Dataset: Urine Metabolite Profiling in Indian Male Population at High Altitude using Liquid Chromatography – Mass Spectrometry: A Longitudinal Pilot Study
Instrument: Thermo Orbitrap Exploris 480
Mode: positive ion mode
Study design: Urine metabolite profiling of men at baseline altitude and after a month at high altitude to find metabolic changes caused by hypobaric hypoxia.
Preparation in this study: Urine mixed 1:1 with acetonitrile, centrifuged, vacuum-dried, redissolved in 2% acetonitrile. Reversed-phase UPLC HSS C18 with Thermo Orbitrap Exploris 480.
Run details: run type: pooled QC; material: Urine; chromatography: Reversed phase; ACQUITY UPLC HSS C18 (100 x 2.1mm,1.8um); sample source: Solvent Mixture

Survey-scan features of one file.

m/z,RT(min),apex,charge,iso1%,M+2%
298.1654,6.57,7.2e6,-,-,-
242.1391,6.57,6.9e6,-,-,-
384.1483,6.57,6.7e6,-,-,-
416.2652,6.57,6.2e6,-,-,-
129.0661,6.57,6.1e6,-,-,-
297.0909,6.57,5.8e6,-,-,-
288.1633,6.57,5.8e6,-,-,-
249.1238,6.57,5.8e6,-,-,-
256.1912,6.57,5.6e6,-,-,-
429.1877,6.57,4.3e6,-,-,-
175.1484,6.57,4.2e6,-,-,-
260.1497,6.57,4.1e6,-,-,-
147.0767,6.57,3.2e6,-,-,-
382.2079,6.57,2.7e6,-,-,-
423.1982,6.57,2.1e6,-,-,-
261.1489,6.57,2.0e6,-,-,-
278.1062,6.59,1.4e7,-,-,-
362.2081,6.59,4.6e6,-,-,-
260.0956,6.59,4.3e6,-,-,-
175.1120,6.59,3.9e6,-,-,-
466.2656,6.59,3.8e6,-,-,-
352.2125,6.59,3.5e6,-,-,-
281.1484,6.59,3.4e6,-,-,-
416.1561,6.59,3.0e6,-,-,-
438.1981,6.59,2.9e6,-,-,-
291.1266,6.59,2.8e6,-,-,-
232.1007,6.59,2.4e6,-,-,-
289.1110,6.59,2.4e6,-,-,-
197.1176,6.59,2.0e6,-,-,-
368.2075,6.60,1.9e7,1,19,-
347.1707,6.60,1.1e7,-,-,-
191.1434,6.60,9.5e6,-,-,-
505.2952,6.60,7.8e6,1,26,-
281.1389,6.60,7.3e6,-,-,-
311.1496,6.60,7.0e6,-,-,-
209.1540,6.60,5.6e6,-,-,-
263.1282,6.60,5.5e6,-,-,-
474.1979,6.60,4.8e6,-,-,-
153.1277,6.60,4.2e6,-,-,-
316.1760,6.60,4.1e6,-,-,-
133.1014,6.60,3.4e6,-,-,-
445.2078,6.60,3.2e6,-,-,-
426.2341,6.60,2.2e6,-,-,-
431.2287,6.60,2.0e6,-,-,-
245.1388,6.62,1.4e7,-,-,-
209.1176,6.62,1.3e7,1,12,-
191.1070,6.62,1.3e7,-,-,-
402.1768,6.62,9.3e6,-,-,-
227.1282,6.62,8.5e6,-,-,-
487.1643,6.62,8.2e6,-,-,-
292.1184,6.62,5.6e6,-,-,-
365.1206,6.62,5.6e6,-,-,-
460.2188,6.62,4.9e6,-,-,-
163.1120,6.62,4.7e6,-,-,-
431.2031,6.62,4.6e6,-,-,-
483.1483,6.62,4.4e6,-,-,-
164.0379,6.62,4.2e6,-,-,-
181.0862,6.62,3.9e6,-,-,-
173.0964,6.62,3.8e6,-,-,-
181.1226,6.62,3.8e6,-,-,-
251.1646,6.62,3.6e6,-,-,-
350.1639,6.62,3.5e6,-,-,-
198.1128,6.62,2.9e6,-,-,-
430.2081,6.62,2.7e6,-,-,-
145.1014,6.62,2.5e6,-,-,-
307.1910,6.62,2.3e6,-,-,-
315.1807,6.62,2.3e6,-,-,-
295.1545,6.62,2.2e6,-,-,-
203.0706,6.62,2.1e6,-,-,-
201.1277,6.62,2.0e6,-,-,-
221.1176,6.62,1.9e6,-,-,-
461.1665,6.64,1.9e7,-,-,-
427.1972,6.64,1.8e7,1,25,-
237.1159,6.64,8.6e6,-,-,-
319.1294,6.64,8.4e6,-,-,-
217.1591,6.64,7.7e6,-,-,-
492.1721,6.64,6.9e6,-,-,-
498.1979,6.64,6.6e6,-,-,-
283.1545,6.64,6.0e6,-,-,-
398.2004,6.64,5.9e6,-,-,-
346.1867,6.64,5.6e6,-,-,-
219.1747,6.64,4.6e6,-,-,-
332.2074,6.64,4.0e6,-,-,-
229.1438,6.64,4.0e6,-,-,-
275.1318,6.64,3.5e6,-,-,-
251.1317,6.64,3.2e6,-,-,-
308.1534,6.64,2.8e6,-,-,-
275.1858,6.64,2.7e6,-,-,-
461.3132,6.64,2.7e6,-,-,-
155.1069,6.64,2.6e6,-,-,-
418.2081,6.64,2.5e6,-,-,-
241.1438,6.64,2.5e6,-,-,-
165.0549,6.64,2.2e6,-,-,-
341.2076,6.64,2.0e6,-,-,-
233.1211,6.64,2.0e6,-,-,-
215.1434,6.64,1.9e6,-,-,-
358.2231,6.65,1.4e7,1,20,-
211.1332,6.65,1.4e7,1,11,-
443.1557,6.65,1.4e7,1,22,-
468.2448,6.65,9.9e6,1,21,-
354.1765,6.65,9.4e6,-,-,-
255.1596,6.65,9.3e6,-,-,-
362.1640,6.65,8.9e6,-,-,-
423.1658,6.65,7.8e6,1,24,-
269.1500,6.65,6.8e6,-,-,-
339.1919,6.65,6.7e6,-,-,-
425.1451,6.65,6.5e6,-,-,-
433.2078,6.65,5.9e6,1,23,-
393.2392,6.65,5.8e6,-,-,-
239.1646,6.65,5.3e6,-,-,-
448.2550,6.65,5.2e6,-,-,-
451.2184,6.65,5.2e6,-,-,-
487.2292,6.65,5.0e6,-,-,-
376.1875,6.65,4.8e6,-,-,-
466.2292,6.65,4.7e6,-,-,-
265.1070,6.65,4.0e6,-,-,-
283.1181,6.65,3.9e6,-,-,-
396.1873,6.65,3.8e6,-,-,-
250.1112,6.65,3.6e6,-,-,-
171.1382,6.65,3.0e6,-,-,-
223.0969,6.65,2.4e6,-,-,-
165.1276,6.65,2.2e6,-,-,-
487.1929,6.67,1.7e7,1,27,-
508.2186,6.67,1.6e7,1,32,-
476.1771,6.67,1.6e7,1,26,-
172.0759,6.67,1.5e7,-,-,-
538.2292,6.67,1.0e7,-,-,-
130.0653,6.67,8.4e6,-,-,-
400.2702,6.67,7.1e6,1,18,-
586.2866,6.67,7.0e6,-,-,-
356.1896,6.67,6.8e6,-,-,-
512.2132,6.67,6.8e6,-,-,-
294.1341,6.67,5.6e6,-,-,-
272.1612,6.67,5.0e6,-,-,-
551.2245,6.67,4.4e6,-,-,-
418.2808,6.67,3.6e6,-,-,-
233.1176,6.67,3.5e6,-,-,-
416.1923,6.67,3.2e6,-,-,-
334.1689,6.67,3.0e6,-,-,-
330.1916,6.67,2.7e6,-,-,-
441.1401,6.67,2.1e6,-,-,-
530.2063,6.69,1.7e7,1,25,-
699.2402,6.69,1.2e7,-,-,-
207.1019,6.69,8.4e6,1,13,-
293.1387,6.69,6.9e6,-,-,-
414.2494,6.69,6.0e6,-,-,-
115.0543,6.69,5.9e6,-,-,-
189.0913,6.69,4.5e6,-,-,-
258.1340,6.69,3.9e6,-,-,-
289.1650,6.69,3.5e6,-,-,-
491.1939,6.69,3.4e6,-,-,-
197.0811,6.69,3.2e6,-,-,-
412.2337,6.69,3.1e6,-,-,-
446.3121,6.69,2.0e6,-,-,-
403.1903,6.69,2.0e6,-,-,-
206.0815,6.70,1.5e7,-,-,-
301.1187,6.70,5.4e6,-,-,-
374.1639,6.70,2.4e6,-,-,-
317.1136,6.72,1.7e7,-,-,-
356.2437,6.72,1.3e7,1,23,-
568.2398,6.72,1.3e7,-,-,-
292.1946,6.72,1.1e7,-,-,-
370.2231,6.72,1.0e7,1,18,-
789.3808,6.72,6.9e6,-,-,-
334.2051,6.72,6.8e6,-,-,-
290.1789,6.72,6.3e6,-,-,-
505.2951,6.72,5.8e6,-,-,-
243.1231,6.72,5.7e6,-,-,-
441.1763,6.72,5.6e6,-,-,-
351.2171,6.72,4.2e6,-,-,-
435.2532,6.72,4.0e6,-,-,-
135.1170,6.72,3.9e6,-,-,-
183.1382,6.72,2.7e6,-,-,-
149.0599,6.72,2.6e6,-,-,-
486.2343,6.73,1.8e7,1,29,-
387.2021,6.73,1.8e7,-,-,-
195.1382,6.73,1.4e7,1,14,-
149.1327,6.73,1.2e7,-,-,-
429.1740,6.73,1.2e7,-,-,-
364.1972,6.73,1.0e7,-,-,-
225.1125,6.73,9.4e6,-,-,-
418.1716,6.73,8.0e6,-,-,-
387.1657,6.73,7.1e6,-,-,-
213.1489,6.73,7.1e6,-,-,-
177.1277,6.73,6.9e6,-,-,-
447.0932,6.73,6.6e6,-,-,-
452.2496,6.73,5.5e6,-,-,-
231.1383,6.73,5.2e6,-,-,-
408.1870,6.73,5.2e6,-,-,-
546.2554,6.73,4.7e6,-,-,-
362.2544,6.73,4.7e6,-,-,-
443.1921,6.73,4.4e6,-,-,-
167.1433,6.73,4.3e6,-,-,-
476.2499,6.73,3.9e6,-,-,-
425.1815,6.73,3.9e6,-,-,-
143.1069,6.73,3.3e6,-,-,-
241.1802,6.73,3.0e6,-,-,-
211.1695,6.73,2.8e6,-,-,-
409.1534,6.73,2.6e6,-,-,-
336.1457,6.73,2.2e6,-,-,-
